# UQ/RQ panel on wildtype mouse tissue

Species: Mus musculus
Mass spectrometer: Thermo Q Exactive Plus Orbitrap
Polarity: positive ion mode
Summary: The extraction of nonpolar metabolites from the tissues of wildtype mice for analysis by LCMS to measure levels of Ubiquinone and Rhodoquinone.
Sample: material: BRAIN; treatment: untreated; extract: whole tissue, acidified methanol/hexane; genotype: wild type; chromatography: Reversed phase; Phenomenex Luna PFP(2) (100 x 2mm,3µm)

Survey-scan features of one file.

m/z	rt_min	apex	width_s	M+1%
699.608	4.81	3.1e4	9	-
632.642	4.82	9.2e4	23	-
827.692	4.82	7.1e4	9	-
801.657	4.82	7.0e4	4	-
620.604	4.82	6.5e4	6	50
636.642	4.82	5.3e4	12	-
616.583	4.82	5.1e4	6	34
856.735	4.82	4.1e4	15	-
871.720	4.82	3.5e4	7	-
933.698	4.82	3.4e4	3	-
626.607	4.82	2.6e4	9	34
640.597	4.82	2.6e4	7	65
864.663	4.83	8.9e4	6	-
624.607	4.83	8.2e4	10	-
602.590	4.83	5.2e4	4	-
870.731	4.83	5.1e4	12	-
948.792	4.83	4.5e4	14	-
859.687	4.83	4.2e4	7	-
947.786	4.83	3.2e4	9	-
863.651	4.84	6.3e4	6	-
785.561	4.84	6.3e4	5	-
712.612	4.84	6.0e4	5	72
778.560	4.84	5.8e4	4	-
843.709	4.84	5.3e4	5	-
672.628	4.84	4.9e4	4	-
717.559	4.84	4.7e4	6	52
759.550	4.84	4.0e4	3	-
621.447	4.84	3.4e4	10	-
651.547	4.84	3.3e4	5	-
956.756	4.84	3.3e4	6	-
767.669	4.84	3.1e4	5	41
733.546	4.84	2.9e4	6	-
685.431	4.85	1.1e5	6	-
730.560	4.85	9.9e4	3	-
704.646	4.85	8.9e4	6	51
793.690	4.85	5.7e4	10	-
939.733	4.85	5.6e4	5	-
818.705	4.85	3.9e4	10	-
908.769	4.85	3.4e4	2	-
751.523	4.86	4.4e4	3	-
858.715	4.86	4.2e4	3	-
887.723	4.86	3.7e4	9	-
954.776	4.87	4.0e4	2	-
900.725	4.88	6.1e4	10	-
703.547	4.88	4.8e4	16	-
941.713	4.88	4.4e4	8	-
960.782	4.88	3.6e4	5	-
940.742	4.88	3.5e4	4	-
784.675	4.88	3.4e4	7	72
779.561	4.88	3.2e4	14	-
882.715	4.88	3.2e4	4	-
886.721	4.88	3.1e4	6	-
804.715	4.88	3.0e4	3	-
704.528	4.88	2.7e4	21	-
762.694	4.88	2.7e4	6	62
905.689	4.89	4.6e4	2	-
931.713	4.89	3.6e4	4	-
961.799	4.89	2.5e4	4	-
959.753	4.90	2.7e4	6	-
607.528	4.91	5.0e4	6	-
766.534	4.91	4.2e4	11	-
629.594	4.91	3.5e4	6	-
686.642	4.92	4.6e4	4	58
843.718	4.92	3.6e4	6	-
926.722	4.94	7.2e4	5	-
952.737	4.94	4.7e4	13	-
752.653	4.94	4.2e4	4	-
924.761	4.94	4.1e4	7	-
792.537	4.94	4.0e4	3	-
718.669	4.94	3.8e4	5	-
955.767	4.94	3.6e4	3	-
748.560	4.94	3.5e4	132	-
727.635	4.94	3.4e4	9	-
809.682	4.94	3.4e4	8	-
985.763	4.94	3.3e4	8	-
798.552	4.94	3.3e4	17	-
780.559	4.94	3.1e4	4	-
731.583	4.95	8.9e4	9	-
897.736	4.95	8.5e4	16	-
939.811	4.95	8.0e4	5	-
878.745	4.95	7.4e4	6	-
608.601	4.95	7.4e4	7	-
964.824	4.95	7.2e4	7	68
852.686	4.95	6.9e4	8	55
937.741	4.95	6.8e4	9	-
922.760	4.95	6.6e4	20	-
747.572	4.95	6.3e4	20	-
827.694	4.95	6.0e4	26	-
609.603	4.95	5.3e4	7	-
899.704	4.95	5.3e4	9	-
634.619	4.95	5.2e4	7	47
905.756	4.95	4.9e4	4	-
891.681	4.95	4.8e4	28	-
934.707	4.95	4.3e4	4	-
898.753	4.95	4.1e4	11	-
881.653	4.95	3.8e4	5	-
815.701	4.95	3.7e4	7	-
931.766	4.95	3.6e4	7	-
857.709	4.95	3.6e4	4	-
753.652	4.95	3.6e4	4	-
841.705	4.95	2.9e4	5	-
666.649	4.95	2.8e4	18	-
958.811	4.95	2.6e4	4	-
648.472	4.95	2.5e4	9	-
935.730	4.96	9.8e4	14	65
969.774	4.96	8.8e4	6	61
750.407	4.96	7.1e4	3	51
778.683	4.96	6.5e4	2	38
908.701	4.96	5.4e4	4	-
900.717	4.96	5.4e4	5	-
726.634	4.96	4.4e4	6	-
876.725	4.96	3.9e4	9	-
686.428	4.96	3.1e4	7	-
647.459	4.96	2.9e4	4	-
631.536	4.96	2.8e4	6	-
775.570	4.96	2.6e4	15	-
600.614	4.96	2.5e4	12	-
955.759	4.97	3.7e4	13	-
956.778	4.97	3.4e4	8	-
906.794	4.98	6.2e4	7	-
932.807	4.98	5.5e4	9	-
664.674	4.98	5.1e4	17	52
953.737	4.98	4.7e4	20	-
844.730	4.98	4.1e4	7	-
923.767	4.99	5.5e4	8	-
901.720	4.99	5.3e4	10	-
801.685	4.99	3.5e4	15	-
666.641	4.99	3.1e4	15	-
826.154	4.99	2.7e4	4	-
661.497	4.99	2.5e4	44	-
788.607	5.00	7.4e4	4	41
642.606	5.00	5.5e4	5	41
778.560	5.00	5.2e4	6	-
769.685	5.00	4.1e4	6	-
780.573	5.00	3.5e4	12	-
723.509	5.00	2.7e4	35	-
787.587	5.01	1.2e5	5	-
795.697	5.01	7.6e4	4	-
621.545	5.01	4.9e4	4	-
820.715	5.02	6.9e4	6	58
813.576	5.02	6.4e4	2	-
674.631	5.02	5.3e4	6	57
818.559	5.02	3.8e4	11	-
854.700	5.02	3.3e4	4	-
652.638	5.03	1.2e5	16	49
834.601	5.03	8.7e4	12	53
941.740	5.03	7.6e4	6	63
936.777	5.03	6.6e4	4	-
937.764	5.03	6.6e4	2	-
915.715	5.03	4.7e4	7	76
962.802	5.03	4.0e4	7	64
967.765	5.03	3.8e4	4	64
621.435	5.03	2.8e4	7	-
631.635	5.04	8.6e4	8	-
833.601	5.04	4.6e4	7	-
670.619	5.04	3.5e4	6	-
871.728	5.04	3.4e4	4	-
834.685	5.05	6.3e4	12	53
780.558	5.07	2.9e4	6	-
951.704	5.07	2.9e4	8	-
892.678	5.07	2.8e4	11	-
814.683	5.08	5.7e4	25	-
980.277	5.08	3.1e4	31	96
685.432	5.09	6.9e4	31	-
808.557	5.09	5.2e4	5	-
633.630	5.09	3.8e4	6	-
899.744	5.09	2.9e4	4	-
924.750	5.09	2.6e4	6	-
901.695	5.09	2.6e4	4	-
797.592	5.10	9.3e4	4	-
622.619	5.10	5.6e4	6	56
604.609	5.10	4.7e4	7	-
621.444	5.10	3.1e4	14	-
949.677	5.10	2.7e4	5	-
813.714	5.11	5.6e4	11	-
788.636	5.11	3.2e4	4	-
668.639	5.11	2.5e4	3	-
913.740	5.12	7.6e4	18	-
837.671	5.13	4.7e4	9	-
868.702	5.13	4.7e4	9	-
889.686	5.13	4.2e4	2	-
606.623	5.13	3.0e4	5	49
863.648	5.13	3.0e4	5	-
872.752	5.13	2.7e4	12	-
920.724	5.14	5.1e4	28	-
841.692	5.14	4.9e4	8	71
915.698	5.14	4.5e4	6	77
866.653	5.14	4.5e4	9	-
839.676	5.14	3.8e4	3	-
785.628	5.14	3.8e4	5	-
792.539	5.14	3.7e4	6	-
759.609	5.14	2.9e4	4	-
885.718	5.15	1.1e5	9	66
832.692	5.15	7.0e4	7	53
941.726	5.15	4.9e4	5	-
888.772	5.15	4.1e4	4	-
862.764	5.15	4.0e4	5	-
815.693	5.15	4.0e4	7	-
960.834	5.15	3.9e4	11	-
688.647	5.15	3.2e4	5	60
972.787	5.15	3.1e4	6	-
765.517	5.15	3.0e4	23	-
686.428	5.15	2.8e4	5	38
819.568	5.15	2.8e4	4	-
954.750	5.15	2.7e4	11	-
937.741	5.16	1.1e5	22	67
880.771	5.16	7.6e4	7	-
956.793	5.16	6.1e4	8	75
935.698	5.16	5.5e4	4	-
927.712	5.16	5.0e4	8	-
923.743	5.16	4.5e4	10	-
922.745	5.16	4.4e4	8	-
798.550	5.16	3.3e4	6	-
949.671	5.16	2.6e4	8	-
966.807	5.16	2.6e4	6	-
901.676	5.16	2.5e4	7	-
854.731	5.16	2.5e4	7	-
644.499	5.17	4.7e4	310	-
824.659	5.18	9.9e4	4	-
940.766	5.18	4.0e4	9	-
688.525	5.18	3.2e4	299	-
945.755	5.18	3.2e4	7	-
631.627	5.18	3.0e4	5	-
770.564	5.18	2.9e4	3	-
970.754	5.18	2.4e4	8	60
825.663	5.19	8.7e4	5	-
778.572	5.19	6.8e4	84	-
897.746	5.19	5.8e4	11	-
971.781	5.19	4.0e4	9	-
672.529	5.20	3.6e4	302	-
855.679	5.20	2.8e4	4	-
801.675	5.21	3.7e4	7	-
751.538	5.21	3.4e4	105	-
794.694	5.22	1.1e5	7	57
799.652	5.22	1.1e5	6	-
970.773	5.22	2.5e4	9	-
686.443	5.22	2.5e4	5	-
773.634	5.24	8.5e4	4	55
768.673	5.24	7.7e4	4	-
769.686	5.24	4.1e4	8	-
832.662	5.25	4.8e4	7	-
636.636	5.25	3.8e4	9	-
944.740	5.25	3.7e4	18	-
644.619	5.25	3.6e4	6	40
789.627	5.25	2.7e4	9	-
620.634	5.25	2.5e4	4	45
618.617	5.26	4.0e4	5	38
834.709	5.26	2.9e4	4	-
637.636	5.26	2.8e4	7	-
650.650	5.28	3.2e4	22	60
943.726	5.28	2.9e4	14	-
770.564	5.28	2.6e4	17	-
797.585	5.29	9.4e4	64	-
951.698	5.29	4.8e4	12	57
792.545	5.29	3.9e4	6	-
621.435	5.29	2.9e4	4	41
925.686	5.30	8.0e4	11	58
680.664	5.31	5.2e4	14	-
899.685	5.31	4.0e4	4	-
611.619	5.31	3.9e4	8	-
618.604	5.31	2.8e4	9	-
732.564	5.32	5.2e4	102	43
800.680	5.32	3.9e4	6	-
815.698	5.32	2.7e4	14	54
615.496	5.32	2.5e4	15	-
666.698	5.33	5.0e4	11	52
825.675	5.33	2.8e4	8	-
692.709	5.33	2.7e4	12	-
941.778	5.34	3.5e4	8	-
838.673	5.35	7.7e4	4	-
787.620	5.35	3.1e4	78	-
839.673	5.36	1.1e5	5	-
843.712	5.36	8.9e4	6	53
890.790	5.36	6.3e4	9	-
860.743	5.36	6.0e4	9	67
793.604	5.36	5.6e4	2	-
794.612	5.36	4.8e4	3	-
832.591	5.36	4.7e4	14	71
889.785	5.36	4.6e4	6	-
822.632	5.36	4.1e4	14	47
942.799	5.36	3.3e4	15	-
744.574	5.36	2.6e4	6	-
914.781	5.37	1.0e5	7	-
886.750	5.37	1.0e5	7	67
912.747	5.37	9.5e4	6	80
634.651	5.37	7.4e4	5	49
940.789	5.37	6.8e4	9	-
915.797	5.37	5.6e4	4	80
840.691	5.37	5.1e4	6	-
855.760	5.37	4.3e4	9	-
814.531	5.37	3.9e4	50	-
769.548	5.37	3.4e4	39	-
864.761	5.37	3.1e4	10	-
772.529	5.37	2.6e4	6	-
933.814	5.38	1.1e5	10	53
958.811	5.38	1.1e5	11	66
754.568	5.38	6.3e4	91	48
777.567	5.38	5.2e4	91	-
632.547	5.38	4.1e4	6	42
864.785	5.38	3.8e4	7	-
774.546	5.38	3.6e4	11	-
927.693	5.38	3.0e4	4	-
881.768	5.38	2.7e4	7	64
929.763	5.38	2.5e4	2	-
853.481	5.38	2.5e4	31	-
955.772	5.38	2.5e4	7	-
772.510	5.39	2.8e4	14	-
640.677	5.40	3.1e4	14	-
829.706	5.41	5.1e4	10	-
832.653	5.41	3.6e4	10	80
994.793	5.41	2.9e4	4	75
614.487	5.41	2.8e4	103	-
989.700	5.42	9.9e4	4	68
973.732	5.43	6.8e4	4	85
608.642	5.43	5.3e4	4	39
779.575	5.43	3.6e4	63	-
866.658	5.43	3.0e4	8	-
972.771	5.45	3.0e4	8	-
686.438	5.45	2.5e4	6	-
826.692	5.46	3.6e4	23	-
800.684	5.46	2.5e4	16	-
940.770	5.47	2.9e4	6	-
907.651	5.47	2.6e4	6	-
818.570	5.48	5.3e4	22	-
827.704	5.49	2.6e4	8	-
801.680	5.51	2.9e4	5	-
658.510	5.52	2.8e4	206	-
856.588	5.52	2.6e4	13	-
822.644	5.55	2.8e4	2	-
841.692	5.56	5.3e4	9	73
717.434	5.56	2.8e4	4	60
685.425	5.58	5.4e4	6	-
770.566	5.58	3.0e4	9	-
793.555	5.58	2.8e4	14	-
815.519	5.58	2.5e4	25	-
808.570	5.59	6.5e4	50	57
913.731	5.59	4.3e4	16	-
836.544	5.59	3.1e4	65	-
735.575	5.60	5.6e4	94	-
758.579	5.60	3.4e4	38	44
822.633	5.60	2.6e4	4	-
810.577	5.61	9.7e4	49	-
792.550	5.61	4.4e4	74	-
622.653	5.61	4.1e4	4	46
924.765	5.61	4.1e4	26	70
946.798	5.62	3.6e4	4	-
965.695	5.62	3.6e4	4	74
949.728	5.62	3.5e4	6	-
744.578	5.62	2.7e4	25	54
944.779	5.63	9.1e4	3	71
914.784	5.64	1.1e5	7	-
936.702	5.64	3.4e4	12	-
942.821	5.65	9.1e4	7	64
915.801	5.65	6.0e4	3	-
958.816	5.65	2.8e4	9	-
917.819	5.66	1.0e5	4	55
815.523	5.66	2.7e4	35	-
822.639	5.67	2.8e4	41	-
940.768	5.67	2.5e4	10	-
845.727	5.68	1.0e5	6	62
862.756	5.68	9.0e4	9	-
938.746	5.68	6.5e4	14	-
883.669	5.68	5.5e4	6	53
863.771	5.68	4.8e4	6	-
960.831	5.68	4.3e4	8	63
933.822	5.68	3.6e4	5	-
642.511	5.68	2.9e4	34	-
934.820	5.69	4.4e4	7	-
907.775	5.69	2.5e4	4	-
912.730	5.71	6.4e4	14	-
780.580	5.71	5.2e4	97	46
906.784	5.71	5.0e4	6	-
686.440	5.71	2.5e4	7	-
611.630	5.73	4.0e4	18	-
809.577	5.74	3.0e4	15	-
996.801	5.75	3.7e4	4	57
910.691	5.75	2.7e4	7	-
885.684	5.75	2.5e4	13	-
832.566	5.78	5.3e4	23	-
611.621	5.78	4.1e4	17	-
758.586	5.78	3.1e4	33	-
772.511	5.79	3.9e4	73	-
769.553	5.79	3.7e4	36	-
621.630	5.79	3.6e4	12	-
918.843	5.79	3.4e4	4	-
685.434	5.80	6.0e4	12	-
894.735	5.80	5.5e4	4	-
819.578	5.80	3.3e4	46	-
915.690	5.80	2.9e4	12	-
942.683	5.80	2.8e4	5	-
770.569	5.80	2.7e4	29	-
920.760	5.81	7.3e4	4	-
636.667	5.81	4.7e4	6	47
947.787	5.81	3.0e4	5	87
946.797	5.82	4.1e4	4	-
941.700	5.84	4.4e4	7	57
925.734	5.84	4.1e4	7	-
899.767	5.84	4.0e4	4	-
908.749	5.84	3.7e4	6	-
774.549	5.84	3.4e4	23	-
